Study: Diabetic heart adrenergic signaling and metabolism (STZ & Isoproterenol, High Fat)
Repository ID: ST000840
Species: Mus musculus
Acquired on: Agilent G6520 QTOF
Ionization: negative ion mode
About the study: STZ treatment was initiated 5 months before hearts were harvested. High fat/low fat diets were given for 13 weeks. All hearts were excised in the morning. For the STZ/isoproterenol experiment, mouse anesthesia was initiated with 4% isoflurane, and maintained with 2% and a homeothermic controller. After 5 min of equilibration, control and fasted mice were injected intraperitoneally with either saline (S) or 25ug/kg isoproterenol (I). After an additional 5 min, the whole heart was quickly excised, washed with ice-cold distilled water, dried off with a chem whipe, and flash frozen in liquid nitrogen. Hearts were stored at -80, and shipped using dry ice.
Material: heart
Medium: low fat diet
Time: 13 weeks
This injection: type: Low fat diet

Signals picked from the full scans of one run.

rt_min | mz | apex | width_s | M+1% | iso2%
10.94 | 878.570 | 1.1e3 | 11 | 69 | -
10.96 | 160.058 | 1.6e3 | 10 | - | -
10.96 | 818.557 | 1.6e3 | 131 | - | -
10.97 | 88.039 | 2.5e3 | 10 | - | -
10.97 | 304.854 | 1.3e3 | 9 | - | -
10.97 | 198.957 | 9.4e2 | 19 | - | -
10.99 | 297.067 | 1.2e3 | 17 | - | -
10.99 | 558.351 | 1.1e3 | 11 | 34 | -
11.01 | 321.074 | 3.1e3 | 9 | - | -
11.01 | 856.494 | 2.6e3 | 81 | - | -
11.01 | 276.056 | 2.6e3 | 10 | - | -
11.01 | 254.074 | 2.4e3 | 13 | - | -
11.01 | 201.053 | 2.1e3 | 11 | - | -
11.01 | 445.193 | 2.0e3 | 9 | - | -
11.01 | 316.115 | 1.5e3 | 11 | - | -
11.01 | 549.163 | 1.3e3 | 8 | 38 | -
11.01 | 278.055 | 1.0e3 | 11 | - | -
11.01 | 103.037 | 8.6e2 | 11 | - | -
11.01 | 298.039 | 8.0e2 | 11 | - | -
11.02 | 452.168 | 3.7e3 | 11 | 30 | -
11.02 | 226.084 | 2.2e3 | 7 | - | -
11.02 | 244.095 | 2.2e3 | 12 | - | -
11.02 | 256.070 | 1.3e3 | 8 | - | -
11.02 | 451.171 | 1.2e3 | 12 | - | -
11.02 | 304.060 | 1.0e3 | 14 | - | -
11.02 | 373.121 | 8.3e2 | 10 | - | -
11.02 | 262.866 | 7.9e2 | 8 | - | -
11.02 | 944.502 | 7.7e2 | 32 | - | -
11.04 | 400.047 | 1.5e3 | 15 | - | -
11.04 | 437.170 | 1.1e3 | 11 | - | -
11.04 | 204.963 | 8.7e2 | 37 | - | -
11.07 | 895.575 | 2.7e3 | 99 | - | -
11.07 | 857.497 | 1.5e3 | 83 | - | -
11.09 | 844.527 | 8.2e2 | 45 | - | -
11.11 | 217.111 | 1.2e3 | 5 | - | -
11.11 | 701.182 | 7.8e2 | 10 | - | -
11.14 | 207.972 | 1.3e3 | 13 | - | -
11.16 | 405.148 | 1.4e3 | 96 | - | -
11.16 | 914.454 | 8.9e2 | 67 | - | -
11.17 | 404.185 | 9.4e2 | 16 | - | -
11.19 | 248.888 | 8.2e2 | 11 | - | -
11.21 | 185.989 | 2.8e3 | 8 | - | -
11.21 | 792.539 | 1.3e3 | 37 | - | -
11.21 | 187.988 | 1.0e3 | 10 | - | -
11.22 | 637.196 | 8.0e2 | 68 | - | -
11.24 | 111.015 | 1.3e3 | 11 | - | -
11.26 | 451.083 | 1.5e3 | 28 | - | -
11.29 | 519.102 | 1.2e3 | 21 | - | -
11.31 | 819.561 | 9.3e2 | 46 | - | -
11.31 | 120.035 | 9.1e2 | 50 | - | -
11.32 | 469.092 | 2.9e3 | 33 | - | -
11.32 | 421.217 | 1.5e3 | 60 | - | -
11.34 | 176.041 | 1.3e3 | 20 | - | -
11.34 | 307.105 | 1.3e3 | 16 | - | -
11.34 | 274.049 | 1.2e3 | 7 | - | -
11.35 | 468.096 | 8.9e2 | 28 | - | -
11.37 | 232.919 | 1.1e3 | 45 | - | -
11.37 | 832.561 | 8.9e2 | 98 | - | -
11.37 | 181.003 | 8.9e2 | 18 | - | -
11.39 | 896.574 | 1.0e3 | 29 | - | -
11.40 | 837.520 | 1.0e3 | 64 | - | -
11.40 | 747.482 | 9.1e2 | 97 | - | -
11.42 | 178.055 | 1.0e3 | 24 | - | -
11.44 | 229.044 | 1.3e3 | 12 | - | -
11.44 | 656.562 | 1.1e3 | 56 | - | -
11.45 | 146.043 | 2.0e3 | 11 | - | -
11.45 | 195.081 | 1.7e3 | 22 | - | -
11.47 | 249.030 | 9.8e2 | 26 | - | -
11.49 | 231.058 | 1.9e3 | 26 | 23 | -
11.50 | 864.554 | 1.4e3 | 91 | 53 | -
11.50 | 792.539 | 1.2e3 | 34 | 53 | -
11.50 | 233.051 | 9.7e2 | 12 | - | -
11.52 | 218.091 | 1.8e3 | 7 | - | -
11.52 | 325.022 | 1.4e3 | 29 | - | -
11.52 | 85.027 | 8.8e2 | 9 | - | -
11.54 | 195.806 | 1.2e3 | 78 | - | -
11.55 | 635.196 | 1.3e3 | 132 | - | -
11.57 | 836.517 | 3.8e3 | 110 | - | -
11.57 | 274.049 | 8.8e2 | 8 | - | -
11.59 | 247.037 | 1.8e3 | 22 | - | -
11.59 | 519.101 | 1.5e3 | 15 | - | -
11.60 | 203.065 | 1.3e3 | 6 | - | -
11.62 | 247.040 | 1.5e3 | 14 | - | -
11.62 | 129.052 | 1.1e3 | 10 | - | -
11.62 | 451.080 | 8.4e2 | 15 | - | -
11.64 | 274.046 | 8.2e2 | 13 | - | -
11.65 | 519.099 | 1.4e3 | 69 | 39 | -
11.65 | 221.063 | 7.9e2 | 8 | - | -
11.67 | 187.068 | 2.1e3 | 11 | - | -
11.67 | 198.953 | 1.0e3 | 36 | - | -
11.67 | 327.225 | 9.0e2 | 79 | - | -
11.69 | 160.838 | 8.1e2 | 27 | - | -
11.72 | 189.083 | 1.4e3 | 22 | - | -
11.74 | 210.993 | 1.0e3 | 4 | - | -
11.75 | 764.499 | 2.3e3 | 192 | - | -
11.75 | 872.497 | 7.7e2 | 8 | - | -
11.77 | 199.068 | 1.1e3 | 12 | - | -
11.77 | 230.144 | 1.1e3 | 19 | - | -
11.77 | 231.057 | 9.3e2 | 12 | - | -
11.79 | 283.051 | 2.9e3 | 14 | - | -
